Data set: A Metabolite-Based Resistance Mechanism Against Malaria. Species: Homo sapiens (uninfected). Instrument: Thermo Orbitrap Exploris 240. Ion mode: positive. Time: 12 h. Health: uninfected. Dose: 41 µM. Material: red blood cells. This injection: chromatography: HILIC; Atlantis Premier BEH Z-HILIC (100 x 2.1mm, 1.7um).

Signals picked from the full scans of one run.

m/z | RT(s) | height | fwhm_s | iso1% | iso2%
158.1173 | 401 | 1.4e5 | 10 | 10 | -
114.0660 | 402 | 2.5e5 | 6 | - | -
176.1312 | 402 | 2.4e5 | 6 | - | -
64.0156 | 402 | 9.4e4 | 28 | - | -
88.0755 | 403 | 2.9e5 | 15 | - | -
175.1438 | 403 | 1.8e5 | 6 | - | -
375.3211 | 403 | 8.3e4 | 35 | - | -
293.1493 | 404 | 6.8e4 | 6 | - | -
278.1165 | 405 | 3.9e5 | 8 | 10 | 6
184.9852 | 405 | 3.6e5 | 102 | - | -
241.1638 | 405 | 1.1e5 | 4 | - | -
230.1383 | 405 | 7.3e4 | 10 | - | -
130.0497 | 405 | 6.3e4 | 6 | - | -
242.1516 | 405 | 1.3e5 | 76 | 12 | -
243.1612 | 405 | 1.0e5 | 56 | - | -
189.9874 | 405 | 1.0e5 | 7 | - | -
212.1061 | 405 | 9.3e4 | 18 | - | -
310.0619 | 405 | 8.2e4 | 13 | - | -
341.0117 | 405 | 8.2e4 | 6 | - | -
176.1239 | 405 | 6.3e4 | 5 | - | -
168.0686 | 406 | 1.8e5 | 24 | - | -
174.0135 | 406 | 9.5e4 | 6 | - | -
186.2213 | 406 | 9.2e4 | 32 | - | -
168.1129 | 406 | 7.4e4 | 10 | - | -
113.1071 | 407 | 2.8e5 | 8 | - | -
217.1544 | 407 | 1.0e5 | 7 | - | -
241.1467 | 408 | 1.6e5 | 17 | - | -
160.0918 | 408 | 1.0e5 | 4 | - | -
75.0996 | 409 | 1.9e5 | 6 | - | -
274.1019 | 409 | 7.2e4 | 15 | - | -
185.9831 | 411 | 4.5e5 | 14 | - | -
276.1550 | 411 | 2.6e5 | 15 | - | -
148.0966 | 411 | 1.3e5 | 13 | - | -
708.5103 | 411 | 6.8e4 | 21 | 47 | -
132.1017 | 412 | 5.3e5 | 4 | - | -
118.0878 | 412 | 2.4e5 | 6 | - | -
261.0377 | 412 | 6.2e4 | 10 | - | -
182.0784 | 413 | 6.1e5 | 6 | - | -
203.2227 | 413 | 2.4e5 | 14 | - | -
182.1172 | 413 | 2.0e5 | 8 | 11 | -
118.0888 | 413 | 1.1e5 | 6 | - | -
122.0995 | 413 | 1.0e5 | 9 | - | -
733.2545 | 413 | 6.5e4 | 7 | 53 | -
220.0111 | 413 | 6.5e4 | 11 | - | -
76.0940 | 414 | 6.1e5 | 7 | - | -
146.1650 | 414 | 2.8e5 | 23 | - | -
588.2112 | 414 | 8.9e4 | 14 | 32 | -
132.1017 | 415 | 5.6e5 | 5 | - | -
104.0704 | 415 | 1.4e5 | 14 | - | -
242.9908 | 415 | 9.1e4 | 7 | - | -
144.9566 | 415 | 7.6e4 | 90 | - | -
447.3421 | 415 | 6.8e4 | 11 | 26 | -
167.0126 | 415 | 6.4e4 | 55 | - | -
244.1110 | 416 | 4.2e5 | 17 | 13 | 5
230.1132 | 416 | 2.0e5 | 8 | - | -
160.0920 | 416 | 1.7e5 | 9 | - | -
200.1213 | 416 | 1.1e5 | 12 | - | -
100.0754 | 416 | 8.0e4 | 9 | - | -
184.1329 | 417 | 1.5e5 | 13 | - | -
161.0937 | 417 | 8.9e4 | 13 | - | -
219.1449 | 417 | 7.3e4 | 12 | - | -
204.1338 | 418 | 5.8e5 | 13 | 6 | -
194.1172 | 418 | 5.0e5 | 13 | - | -
121.0871 | 418 | 3.4e5 | 3 | - | -
203.1322 | 418 | 2.6e5 | 6 | - | -
204.1033 | 418 | 9.7e4 | 9 | - | -
218.1496 | 419 | 5.9e5 | 10 | 8 | -
182.0784 | 419 | 5.7e5 | 6 | - | -
88.0755 | 419 | 4.6e5 | 26 | - | -
172.1329 | 419 | 3.4e5 | 11 | 14 | -
70.0650 | 419 | 2.4e5 | 4 | - | -
185.1280 | 419 | 1.7e5 | 5 | - | -
362.2280 | 419 | 1.7e5 | 6 | 15 | -
113.1071 | 420 | 3.2e5 | 12 | - | -
115.1228 | 420 | 2.4e5 | 27 | - | -
90.0547 | 420 | 1.8e5 | 35 | - | -
100.0755 | 420 | 1.1e5 | 6 | - | -
190.9791 | 420 | 6.8e4 | 66 | - | -
194.1172 | 421 | 4.7e5 | 8 | - | -
225.1206 | 421 | 1.7e5 | 7 | - | -
221.0917 | 421 | 1.0e5 | 12 | - | -
241.0945 | 421 | 1.0e5 | 7 | - | -
174.1067 | 421 | 7.7e4 | 4 | - | -
163.1156 | 421 | 7.5e4 | 12 | - | -
175.1438 | 422 | 3.2e5 | 8 | - | -
203.1338 | 422 | 2.1e5 | 7 | - | -
241.1474 | 422 | 1.2e5 | 20 | - | -
241.1465 | 422 | 1.2e5 | 26 | - | -
106.0860 | 424 | 2.4e5 | 11 | - | -
174.1167 | 424 | 1.3e5 | 10 | - | -
175.1438 | 425 | 4.7e5 | 6 | 8 | -
203.2226 | 425 | 4.1e5 | 7 | - | -
202.1434 | 425 | 8.6e4 | 14 | - | -
79.0211 | 426 | 2.3e5 | 59 | - | -
196.0941 | 426 | 1.9e5 | 8 | 10 | -
237.0867 | 426 | 1.5e5 | 12 | - | -
212.0681 | 426 | 8.7e4 | 9 | - | -
146.1650 | 427 | 3.1e5 | 6 | - | -
731.2391 | 427 | 6.8e4 | 7 | 55 | -
174.1074 | 428 | 1.5e5 | 7 | - | -
174.1188 | 428 | 7.4e4 | 5 | - | -
146.0809 | 429 | 4.8e5 | 10 | 7 | -
120.0838 | 429 | 3.5e5 | 8 | - | -
158.0922 | 429 | 3.1e5 | 7 | 6 | -
170.9696 | 429 | 2.1e5 | 8 | - | -
160.0343 | 429 | 1.6e5 | 8 | - | -
117.0674 | 429 | 1.4e5 | 9 | - | -
186.9435 | 429 | 1.1e5 | 9 | - | -
176.0082 | 429 | 8.4e4 | 7 | - | -
283.1319 | 429 | 7.0e4 | 7 | - | -
276.1438 | 429 | 6.7e4 | 7 | - | -
114.0660 | 430 | 2.6e5 | 24 | - | -
64.0156 | 430 | 2.2e5 | 28 | - | -
601.3182 | 430 | 1.9e5 | 6 | 27 | -
278.1165 | 430 | 1.5e5 | 10 | - | -
241.1479 | 430 | 1.1e5 | 7 | - | -
228.1591 | 431 | 9.6e4 | 11 | - | -
146.1650 | 432 | 4.6e5 | 11 | 9 | -
176.1278 | 432 | 4.1e5 | 5 | - | -
72.0807 | 432 | 2.5e5 | 12 | - | -
162.1146 | 433 | 2.5e5 | 4 | - | -
263.1363 | 433 | 6.5e4 | 20 | - | -
185.9831 | 435 | 3.8e5 | 15 | - | -
75.0996 | 435 | 3.2e5 | 9 | - | -
162.1061 | 435 | 9.1e4 | 13 | - | -
69.0446 | 435 | 7.3e4 | 80 | - | -
194.1173 | 436 | 5.3e5 | 17 | - | -
132.1017 | 436 | 5.1e5 | 32 | - | -
113.1071 | 436 | 3.9e5 | 22 | - | -
115.1228 | 436 | 2.8e5 | 6 | - | -
176.1278 | 436 | 2.8e5 | 8 | - | -
60.0443 | 436 | 1.1e5 | 29 | - | -
217.1043 | 436 | 1.1e5 | 19 | - | -
130.1588 | 437 | 3.8e5 | 46 | - | -
171.1489 | 437 | 2.5e5 | 42 | - | -
117.1384 | 437 | 8.7e4 | 36 | - | -
114.0660 | 438 | 2.8e5 | 12 | - | -
190.1434 | 438 | 1.1e5 | 6 | - | -
195.1225 | 439 | 3.2e5 | 19 | - | -
86.9084 | 439 | 2.5e5 | 3 | - | -
64.0156 | 439 | 2.2e5 | 12 | - | -
162.1201 | 439 | 7.3e4 | 7 | - | -
261.1304 | 439 | 6.3e4 | 33 | - | -
162.1077 | 440 | 4.1e5 | 8 | - | -
162.1163 | 440 | 4.0e5 | 9 | - | -
163.1094 | 440 | 1.9e5 | 10 | - | -
284.2063 | 440 | 1.1e5 | 71 | - | -
162.1036 | 440 | 8.2e4 | 7 | - | -
90.9764 | 440 | 6.8e4 | 20 | - | -
144.1381 | 440 | 6.8e4 | 43 | - | -
162.1068 | 441 | 1.6e5 | 10 | - | -
198.0759 | 441 | 6.6e4 | 8 | - | -
240.1802 | 442 | 1.1e5 | 33 | 15 | -
494.8110 | 443 | 4.4e5 | 3 | - | -
115.1228 | 443 | 3.2e5 | 8 | - | -
470.8109 | 443 | 2.1e5 | 3 | - | -
303.8833 | 443 | 1.4e5 | 3 | - | -
375.3211 | 443 | 1.1e5 | 15 | 15 | -
143.1541 | 443 | 8.8e4 | 36 | - | -
535.8372 | 443 | 8.6e4 | 3 | - | -
184.1805 | 443 | 1.7e5 | 38 | - | -
182.1649 | 443 | 1.2e5 | 25 | 14 | -
214.1434 | 443 | 1.1e5 | 9 | - | -
215.1387 | 444 | 3.9e5 | 6 | 12 | -
165.0578 | 444 | 1.0e5 | 9 | - | -
189.1231 | 445 | 1.1e5 | 14 | - | -
210.1962 | 445 | 8.3e4 | 31 | - | -
157.1334 | 445 | 7.3e4 | 22 | - | -
194.1173 | 446 | 4.9e5 | 4 | - | -
139.1228 | 446 | 2.8e5 | 78 | - | -
72.0807 | 446 | 2.3e5 | 5 | - | -
125.9376 | 446 | 1.6e5 | 8 | - | -
307.1434 | 446 | 1.2e5 | 5 | - | -
127.9350 | 446 | 8.0e4 | 7 | - | -
241.1480 | 446 | 8.0e4 | 13 | - | -
113.1072 | 447 | 3.7e5 | 9 | - | -
305.1479 | 447 | 3.7e5 | 5 | - | -
114.0912 | 447 | 1.1e5 | 48 | - | -
146.1650 | 448 | 4.3e5 | 8 | - | -
103.0387 | 448 | 4.0e5 | 4 | 11 | -
122.9237 | 448 | 1.2e5 | 5 | - | -
72.0807 | 449 | 2.2e5 | 10 | - | -
230.1516 | 449 | 1.9e5 | 5 | - | -
102.1275 | 449 | 1.7e5 | 52 | - | -
246.1082 | 449 | 1.6e5 | 6 | - | -
166.0860 | 449 | 8.6e4 | 19 | - | -
251.1364 | 449 | 7.4e4 | 5 | - | -
102.0912 | 450 | 4.3e5 | 5 | - | -
79.9895 | 450 | 2.6e5 | 3 | - | -
85.0283 | 450 | 1.8e5 | 5 | - | -
323.2172 | 450 | 1.6e5 | 4 | - | -
189.0521 | 450 | 1.2e5 | 10 | - | -
201.0653 | 450 | 9.1e4 | 4 | - | -
140.9947 | 451 | 4.1e5 | 4 | - | -
233.0783 | 451 | 4.0e5 | 9 | 9 | 10
202.1435 | 451 | 3.6e5 | 9 | 15 | -
284.0293 | 451 | 1.3e5 | 4 | - | -
357.2397 | 451 | 7.7e4 | 9 | - | -
277.1045 | 452 | 5.1e5 | 10 | 12 | 8
188.1011 | 452 | 4.4e5 | 7 | - | -
190.1435 | 452 | 3.4e5 | 6 | - | -
165.0543 | 452 | 1.6e5 | 8 | - | -
368.2193 | 452 | 1.5e5 | 10 | 21 | -
289.1409 | 452 | 1.0e5 | 8 | - | -
321.1306 | 453 | 1.7e5 | 17 | - | -
156.0421 | 453 | 1.2e5 | 9 | - | -
415.2816 | 453 | 8.0e4 | 18 | - | -
503.3338 | 453 | 6.4e4 | 23 | - | -
257.9927 | 454 | 5.0e5 | 12 | - | -
207.8888 | 454 | 8.4e4 | 4 | - | -
302.9876 | 455 | 1.4e5 | 6 | - | -
365.1568 | 455 | 8.2e4 | 13 | - | -
60.3037 | 456 | 1.5e5 | 4 | - | -
459.3076 | 456 | 1.0e5 | 11 | 23 | -
111.0915 | 457 | 3.7e5 | 10 | - | -
192.1225 | 457 | 2.9e5 | 6 | - | -
206.8780 | 457 | 1.3e5 | 14 | - | -
124.9281 | 457 | 1.1e5 | 6 | - | -
122.9190 | 457 | 7.3e4 | 13 | - | -
290.8300 | 458 | 6.7e4 | 5 | - | -
230.0786 | 459 | 5.8e5 | 3 | 9 | 10
300.0840 | 459 | 3.9e5 | 5 | - | -
338.0399 | 459 | 2.5e5 | 4 | - | -
259.9908 | 459 | 8.1e4 | 12 | - | -
509.8763 | 459 | 7.7e4 | 12 | - | -
258.9958 | 459 | 6.8e4 | 9 | - | -
274.8730 | 460 | 4.7e5 | 28 | 6 | -
425.9152 | 460 | 1.2e5 | 13 | - | -
264.0128 | 460 | 1.2e5 | 12 | - | -
282.8156 | 460 | 1.1e5 | 14 | - | -
341.9540 | 460 | 8.4e4 | 12 | - | -
354.8160 | 460 | 6.6e4 | 31 | - | -
295.8462 | 461 | 9.6e4 | 7 | - | -
114.8926 | 461 | 7.9e4 | 17 | - | -
450.7380 | 461 | 7.1e4 | 11 | - | -
355.8139 | 461 | 7.0e4 | 31 | - | -
378.8042 | 462 | 5.2e5 | 10 | - | -
290.8357 | 462 | 3.8e5 | 8 | - | -
182.0576 | 462 | 2.5e5 | 5 | - | -
144.1017 | 462 | 2.4e5 | 5 | - | -
280.8181 | 462 | 1.9e5 | 14 | - | -
206.8920 | 462 | 1.7e5 | 10 | - | -
290.8318 | 462 | 1.3e5 | 11 | - | -
532.7017 | 462 | 6.4e4 | 19 | - | -
122.9220 | 463 | 5.0e5 | 8 | - | -
290.8576 | 463 | 3.9e5 | 9 | - | -
214.0837 | 463 | 3.2e5 | 5 | - | -
112.8955 | 463 | 2.7e5 | 16 | - | -
122.9273 | 463 | 2.6e5 | 9 | - | -
206.8791 | 463 | 2.1e5 | 10 | - | -
442.7954 | 463 | 1.9e5 | 23 | - | -
290.8608 | 463 | 1.8e5 | 10 | - | -
122.9281 | 463 | 1.6e5 | 13 | - | -
276.8710 | 463 | 1.1e5 | 27 | - | -
448.7404 | 463 | 9.7e4 | 8 | - | -
206.8940 | 463 | 9.4e4 | 11 | - | -
290.8269 | 463 | 8.4e4 | 8 | - | -
714.6491 | 464 | 5.9e5 | 8 | 12 | 19
60.3037 | 464 | 5.2e5 | 8 | - | -
798.6103 | 464 | 3.8e5 | 9 | 10 | 26
837.5935 | 464 | 2.5e5 | 9 | - | -
882.5717 | 464 | 2.4e5 | 6 | 15 | 17
81.9876 | 464 | 2.4e5 | 15 | - | -
358.8342 | 464 | 2.0e5 | 25 | - | -
60.5258 | 464 | 2.0e5 | 8 | - | -
797.6145 | 464 | 1.9e5 | 7 | - | -
526.7566 | 464 | 1.9e5 | 21 | - | -
69.6328 | 464 | 1.9e5 | 7 | - | -
836.5939 | 464 | 1.6e5 | 9 | - | -
292.8340 | 464 | 1.6e5 | 9 | - | -
72.7122 | 464 | 1.3e5 | 10 | - | -
610.7178 | 464 | 1.2e5 | 22 | - | -
460.7591 | 464 | 1.1e5 | 6 | - | -
360.8322 | 464 | 8.5e4 | 15 | - | -
69.8549 | 464 | 8.4e4 | 7 | - | -
528.7546 | 464 | 8.4e4 | 24 | - | -
444.7935 | 464 | 8.1e4 | 24 | - | -
78.9619 | 464 | 7.4e4 | 7 | - | -
210.8818 | 465 | 5.0e5 | 10 | - | -
126.9205 | 465 | 2.7e5 | 11 | - | -
838.5929 | 465 | 2.3e5 | 7 | 36 | 22
881.5741 | 465 | 1.5e5 | 8 | - | -
296.8411 | 465 | 1.1e5 | 10 | - | -
754.6319 | 465 | 9.6e4 | 5 | - | -
753.6327 | 465 | 9.0e4 | 9 | - | -
166.9505 | 465 | 7.0e4 | 12 | - | -
752.6334 | 465 | 6.4e4 | 7 | - | -
80.9929 | 466 | 7.5e4 | 6 | - | -
190.9117 | 466 | 1.2e5 | 31 | - | -
347.1826 | 468 | 6.8e4 | 16 | - | -
277.1044 | 470 | 5.0e5 | 21 | - | -
289.1408 | 470 | 7.5e4 | 22 | - | -
203.1387 | 470 | 6.4e4 | 7 | - | -
177.1312 | 471 | 5.5e5 | 11 | 4 | -
156.0419 | 471 | 1.5e5 | 29 | - | -
694.6790 | 471 | 7.8e4 | 20 | - | -
612.7158 | 471 | 6.7e4 | 17 | - | -
132.1017 | 472 | 5.9e5 | 40 | - | -
210.0888 | 472 | 7.9e4 | 21 | - | -
194.1173 | 473 | 5.0e5 | 7 | - | -
233.0783 | 473 | 4.3e5 | 20 | 10 | 9
116.0704 | 473 | 2.8e5 | 52 | 7 | -
190.1435 | 473 | 1.3e5 | 9 | - | -
189.0521 | 474 | 1.9e5 | 21 | 8 | -
103.0388 | 474 | 1.3e5 | 7 | - | -
315.1564 | 474 | 7.8e4 | 20 | - | -
202.1435 | 475 | 1.2e5 | 15 | - | -
266.1514 | 476 | 8.3e4 | 27 | - | -
182.0575 | 477 | 2.0e5 | 13 | - | -
198.0637 | 479 | 8.0e4 | 28 | - | -
258.8990 | 480 | 8.4e4 | 24 | - | -
210.1962 | 480 | 7.6e4 | 32 | - | -
129.1384 | 480 | 7.3e4 | 30 | - | -
264.8442 | 481 | 7.8e4 | 23 | - | -
147.1683 | 481 | 7.5e4 | 29 | - | -
69.0446 | 482 | 7.4e4 | 32 | - | -
103.1228 | 482 | 7.2e4 | 28 | - | -
143.1541 | 484 | 1.1e5 | 31 | - | -
616.1757 | 484 | 8.1e4 | 31 | - | -
146.1174 | 485 | 8.2e4 | 27 | - | -
270.0848 | 486 | 1.2e5 | 6 | - | -
188.1278 | 486 | 1.1e5 | 32 | - | -
117.1384 | 486 | 1.0e5 | 29 | - | -
246.1081 | 488 | 7.2e4 | 14 | - | -
260.1061 | 489 | 2.5e5 | 11 | 14 | -
324.0775 | 489 | 2.3e5 | 8 | 14 | 11
231.1700 | 489 | 9.9e4 | 18 | 14 | -
277.0891 | 489 | 7.3e4 | 6 | - | -
279.1102 | 489 | 6.7e4 | 15 | - | -
217.1044 | 490 | 9.4e4 | 17 | - | -
306.1456 | 490 | 8.7e4 | 11 | - | -
214.1047 | 490 | 7.7e4 | 16 | - | -
225.1265 | 490 | 7.3e4 | 29 | - | -
261.1306 | 490 | 7.2e4 | 14 | - | -
219.0263 | 491 | 1.1e5 | 11 | - | -
64.0157 | 492 | 2.2e5 | 24 | - | -
203.0524 | 492 | 6.3e4 | 10 | - | -
368.2193 | 492 | 2.5e5 | 29 | - | -
186.9807 | 492 | 1.2e5 | 30 | - | -
214.0838 | 493 | 4.1e5 | 6 | 9 | 7
185.9831 | 494 | 3.6e5 | 29 | 6 | -
72.0807 | 494 | 2.8e5 | 33 | - | -
300.2013 | 494 | 1.0e5 | 32 | - | -
157.1333 | 494 | 8.6e4 | 31 | - | -
116.1068 | 494 | 7.1e4 | 40 | - | -
184.9853 | 495 | 3.1e5 | 29 | - | -
198.1098 | 495 | 2.6e5 | 6 | 9 | -
195.1226 | 495 | 2.2e5 | 33 | - | -
247.1084 | 495 | 1.0e5 | 10 | - | -
194.1173 | 497 | 6.0e5 | 8 | - | -
130.1588 | 497 | 4.0e5 | 31 | - | -
115.1228 | 497 | 3.6e5 | 31 | 7 | -
88.0755 | 497 | 2.7e5 | 41 | - | -
112.8955 | 497 | 2.7e5 | 4 | - | -
239.1486 | 497 | 2.4e5 | 30 | 16 | -
184.1806 | 497 | 2.1e5 | 30 | - | -
182.1649 | 497 | 1.5e5 | 31 | - | -
375.3212 | 497 | 1.5e5 | 4 | - | -
114.0911 | 497 | 1.4e5 | 32 | - | -
100.1119 | 497 | 1.4e5 | 31 | - | -
90.0911 | 497 | 1.3e5 | 38 | - | -
96.9216 | 497 | 1.1e5 | 5 | - | -
204.1227 | 497 | 1.1e5 | 31 | - | -
256.1752 | 497 | 1.0e5 | 29 | 14 | -
156.1493 | 497 | 8.3e4 | 28 | - | -
114.8926 | 497 | 7.3e4 | 5 | - | -
240.1803 | 497 | 6.8e4 | 17 | - | -
228.1955 | 497 | 6.4e4 | 31 | - | -
438.3783 | 497 | 6.4e4 | 29 | - | -
262.1282 | 498 | 3.5e5 | 4 | - | -
160.0966 | 498 | 3.4e5 | 6 | - | -
168.0686 | 498 | 1.7e5 | 5 | - | -
122.0810 | 498 | 1.1e5 | 4 | - | -
70.0650 | 498 | 8.2e4 | 44 | - | -
170.1173 | 498 | 8.0e4 | 22 | - | -
189.1230 | 498 | 7.0e4 | 4 | - | -
246.1081 | 498 | 6.3e4 | 3 | - | -
386.1459 | 499 | 7.4e4 | 6 | - | -
180.0864 | 500 | 7.9e4 | 8 | - | -
717.0599 | 501 | 5.8e5 | 7 | 5 | 38
709.0718 | 501 | 5.7e5 | 7 | 8 | -
285.0466 | 501 | 2.8e5 | 7 | - | -
338.0498 | 501 | 2.0e5 | 7 | - | -
283.0496 | 501 | 1.9e5 | 7 | - | -
287.0437 | 501 | 1.8e5 | 7 | - | -
177.0432 | 501 | 1.6e5 | 7 | - | -
179.0403 | 501 | 1.6e5 | 7 | - | -
340.0468 | 501 | 1.5e5 | 7 | - | -
707.0747 | 501 | 1.4e5 | 7 | - | -
336.0527 | 501 | 8.6e4 | 7 | - | -
552.0594 | 501 | 7.6e4 | 6 | - | -
342.0438 | 501 | 6.5e4 | 7 | - | -
721.0539 | 501 | 6.4e4 | 7 | - | -
554.0564 | 502 | 7.0e4 | 5 | - | -
553.0579 | 502 | 6.6e4 | 6 | - | -
64.0156 | 504 | 4.5e5 | 3 | - | -
80.9476 | 504 | 2.2e5 | 3 | - | -
718.0214 | 505 | 1.7e5 | 3 | - | -
716.0242 | 505 | 1.5e5 | 3 | - | -
720.0183 | 505 | 1.4e5 | 3 | - | -
